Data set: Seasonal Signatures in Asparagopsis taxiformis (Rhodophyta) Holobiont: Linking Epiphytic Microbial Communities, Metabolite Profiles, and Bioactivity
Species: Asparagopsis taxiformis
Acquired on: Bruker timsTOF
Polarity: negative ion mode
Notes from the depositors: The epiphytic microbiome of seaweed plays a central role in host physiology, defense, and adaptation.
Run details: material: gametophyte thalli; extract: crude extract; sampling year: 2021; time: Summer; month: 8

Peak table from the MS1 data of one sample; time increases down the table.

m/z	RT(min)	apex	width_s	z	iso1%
502.5960	6.69	6.3e3	8	-	-
444.6757	6.69	6.3e3	9	-	-
218.8713	6.69	5.6e3	31	-	-
261.1349	6.69	5.0e3	8	-	-
170.8852	6.69	4.6e3	16	-	-
546.5624	6.69	4.6e3	8	-	-
317.2122	6.69	4.5e3	18	-	-
228.8328	6.69	3.8e3	23	-	-
822.3942	6.69	3.6e3	14	-	-
410.6465	6.69	3.5e3	8	-	-
362.7514	6.69	3.4e3	8	-	-
232.8686	6.69	3.2e3	18	-	-
408.6488	6.69	3.2e3	8	-	-
184.8829	6.69	3.2e3	21	-	-
634.5032	6.69	3.2e3	9	-	-
632.5060	6.69	2.8e3	11	-	-
456.6354	6.69	2.6e3	8	-	-
274.8210	6.69	2.5e3	18	-	-
379.2487	6.69	2.4e3	9	-	-
648.2476	6.69	2.4e3	24	-	-
174.8808	6.69	2.4e3	37	-	-
264.8187	6.69	2.2e3	46	-	-
276.7985	6.69	2.2e3	22	-	-
188.9393	6.69	2.0e3	39	-	-
220.8684	6.69	2.0e3	29	-	-
226.8347	6.69	1.9e3	17	-	-
230.8305	6.69	1.7e3	22	-	-
309.1530	6.69	1.4e3	12	-	-
334.2060	6.72	4.6e3	5	-	-
824.3933	6.72	3.6e3	7	-	-
154.9307	6.72	2.3e3	195	-	-
280.8280	6.72	1.9e3	26	-	-
136.8774	6.72	1.4e3	31	-	-
330.7613	6.75	7.2e3	90	-	-
512.6833	6.78	4.8e3	9	-	-
510.6852	6.78	3.6e3	7	-	-
128.8932	6.78	1.7e3	40	-	-
174.9382	6.78	1.3e3	27	-	-
291.1993	6.81	6.6e3	12	-	-
469.2569	6.81	2.0e3	9	-	-
555.0272	6.81	1.7e3	7	-	-
767.4055	6.84	4.8e3	7	-	-
591.0470	6.84	4.4e3	14	-	-
429.2964	6.84	3.7e3	7	-	-
670.9726	6.84	3.4e3	18	-	-
672.9712	6.84	3.3e3	16	-	-
308.8585	6.84	2.1e3	40	-	-
310.8558	6.84	1.6e3	24	-	-
184.8634	6.84	1.4e3	18	-	-
686.5107	6.87	4.9e3	9	-	-
688.5082	6.87	4.0e3	9	-	-
684.5131	6.87	3.8e3	9	-	-
376.6685	6.87	2.7e3	58	-	-
545.0587	6.87	1.8e3	7	-	-
543.0598	6.87	1.8e3	20	-	-
427.8048	6.87	1.7e3	9	-	-
323.1680	6.87	1.4e3	13	-	-
260.8414	6.90	6.6e3	14	-	-
256.8454	6.90	5.7e3	14	-	-
594.9631	6.90	5.3e3	9	-	-
485.2753	6.93	8.9e3	11	-	-
758.4021	6.93	6.6e3	14	-	-
545.2960	6.93	5.9e3	9	-	-
293.2122	6.93	4.2e3	11	-	-
596.6522	6.93	3.7e3	9	-	-
762.3973	6.93	3.5e3	14	-	-
704.9169	6.93	2.2e3	22	-	-
204.9467	6.93	1.8e3	20	-	-
702.9186	6.93	1.8e3	17	-	-
242.9201	6.93	1.7e3	22	-	-
712.4536	6.93	1.4e3	11	-	-
378.7063	6.96	9.0e3	33	-	-
760.4001	6.96	8.6e3	13	-	-
298.8385	6.96	4.4e3	9	-	-
351.1618	6.96	4.2e3	9	-	-
756.4036	6.96	3.8e3	14	-	-
246.8661	6.96	2.6e3	42	-	-
714.4535	6.96	2.4e3	14	-	-
244.7869	6.96	1.2e3	22	-	-
422.7381	6.99	9.8e3	9	-	-
424.7362	6.99	9.5e3	9	-	-
351.2208	6.99	6.9e3	8	-	-
300.8362	6.99	6.5e3	9	-	-
206.8309	6.99	4.0e3	48	-	-
750.9038	6.99	2.5e3	22	-	-
312.8762	6.99	2.2e3	20	-	-
494.2878	6.99	1.7e3	13	-	-
644.1861	6.99	1.6e3	15	-	-
162.8815	6.99	1.5e3	26	-	-
172.8429	7.02	9.8e3	67	-	-
297.2434	7.02	9.6e3	15	1	22
170.8449	7.02	5.3e3	66	-	-
241.9475	7.02	5.0e3	8	-	-
368.6763	7.02	3.0e3	60	-	-
240.9233	7.02	1.9e3	18	-	-
632.5564	7.02	1.9e3	21	-	-
832.8279	7.02	1.4e3	18	-	-
283.1481	7.05	6.9e3	9	-	-
460.7334	7.05	6.5e3	9	-	-
462.7309	7.05	6.3e3	9	-	-
526.3145	7.05	6.2e3	13	1	28
245.8416	7.05	6.1e3	35	-	-
498.2624	7.05	5.3e3	8	-	-
174.8408	7.05	4.9e3	69	-	-
464.7283	7.05	4.8e3	9	-	-
514.9373	7.05	4.0e3	8	-	-
208.8289	7.05	4.0e3	48	-	-
314.8739	7.05	3.8e3	25	-	-
305.2148	7.05	3.7e3	15	-	-
630.5587	7.05	3.2e3	26	-	-
316.8714	7.05	2.8e3	24	-	-
380.8077	7.05	2.8e3	7	-	-
498.6096	7.05	2.4e3	28	-	-
560.6686	7.05	2.0e3	7	-	-
206.9440	7.05	1.6e3	20	-	-
199.8937	7.05	1.6e3	25	-	-
613.2416	7.05	1.5e3	7	-	-
502.6048	7.08	3.8e3	26	-	-
657.1917	7.08	3.2e3	7	-	-
659.1906	7.08	3.1e3	7	-	-
274.1812	7.08	2.3e3	9	-	-
562.6656	7.08	2.2e3	7	-	-
626.4813	7.12	7.9e3	15	-	-
626.5221	7.12	6.9e3	22	-	-
360.8223	7.12	6.2e3	15	-	-
705.2926	7.12	6.1e3	7	-	-
500.6076	7.12	5.3e3	26	-	-
582.5311	7.12	4.7e3	11	-	-
242.7899	7.12	4.5e3	41	-	-
312.8228	7.12	4.0e3	70	-	-
580.5334	7.12	3.8e3	13	-	-
814.5437	7.12	3.5e3	7	-	-
271.2280	7.12	2.8e3	9	-	-
620.6711	7.12	2.7e3	11	-	-
542.5607	7.12	2.6e3	14	-	-
618.6737	7.12	2.5e3	16	-	-
359.8149	7.12	2.0e3	30	-	-
374.8026	7.12	2.0e3	13	-	-
630.4785	7.12	1.9e3	11	-	-
390.8326	7.12	1.8e3	7	-	-
546.5962	7.12	1.2e3	17	-	-
337.1844	7.12	1.2e3	11	-	-
630.5178	7.15	9.8e3	26	-	-
624.4829	7.15	9.2e3	11	-	-
574.5400	7.15	7.8e3	8	-	-
719.3075	7.15	7.5e3	7	1	45
670.4718	7.15	6.6e3	23	-	-
676.4667	7.15	6.6e3	25	-	-
572.5421	7.15	6.3e3	8	-	-
353.2000	7.15	6.2e3	6	-	-
424.6940	7.15	5.2e3	24	-	-
628.4797	7.15	4.8e3	18	-	-
240.7922	7.15	4.4e3	32	-	-
468.6849	7.15	2.4e3	22	-	-
505.3010	7.15	2.4e3	9	-	-
212.8377	7.15	1.6e3	22	-	-
144.9648	7.15	1.5e3	25	-	-
498.5690	7.15	1.5e3	11	-	-
676.5072	7.18	1.0e4	18	-	-
694.5227	7.18	9.7e3	7	-	-
690.5275	7.18	9.7e3	7	-	-
678.5086	7.18	9.1e3	7	-	-
382.7417	7.18	9.0e3	7	-	-
531.3167	7.18	8.8e3	9	-	-
244.8277	7.18	8.1e3	35	-	-
674.5079	7.18	6.3e3	25	-	-
680.5089	7.18	6.1e3	7	-	-
544.5572	7.18	6.0e3	26	-	-
546.5555	7.18	5.8e3	21	-	-
300.8361	7.18	4.9e3	7	-	-
612.4955	7.18	4.7e3	7	-	-
586.2775	7.18	4.2e3	7	-	-
688.5304	7.18	4.1e3	7	-	-
250.7535	7.18	3.9e3	13	-	-
751.3568	7.18	3.7e3	7	-	-
571.3123	7.18	3.2e3	12	-	-
511.2905	7.18	2.9e3	12	-	-
560.6211	7.18	2.3e3	17	-	-
262.8210	7.18	2.1e3	44	-	-
548.5540	7.18	1.8e3	22	-	-
548.5939	7.18	1.8e3	16	-	-
379.2493	7.18	1.7e3	17	-	-
312.2542	7.21	7.4e3	7	-	-
241.8457	7.21	7.0e3	35	-	-
487.2909	7.21	4.0e3	10	-	-
547.3118	7.21	3.6e3	10	-	-
245.8824	7.21	3.3e3	40	-	-
636.3143	7.21	3.2e3	9	-	-
590.5451	7.21	3.0e3	19	-	-
297.0084	7.21	2.4e3	9	-	-
409.2359	7.21	2.4e3	10	-	-
328.8805	7.21	1.8e3	37	-	-
714.9282	7.21	1.5e3	17	-	-
362.2365	7.24	9.4e3	5	-	-
722.4531	7.24	8.4e3	23	-	-
390.0204	7.24	7.5e3	5	-	-
415.2252	7.24	7.3e3	23	-	-
592.5429	7.24	5.8e3	19	-	-
552.3299	7.24	5.3e3	12	-	-
289.8320	7.24	4.1e3	26	-	-
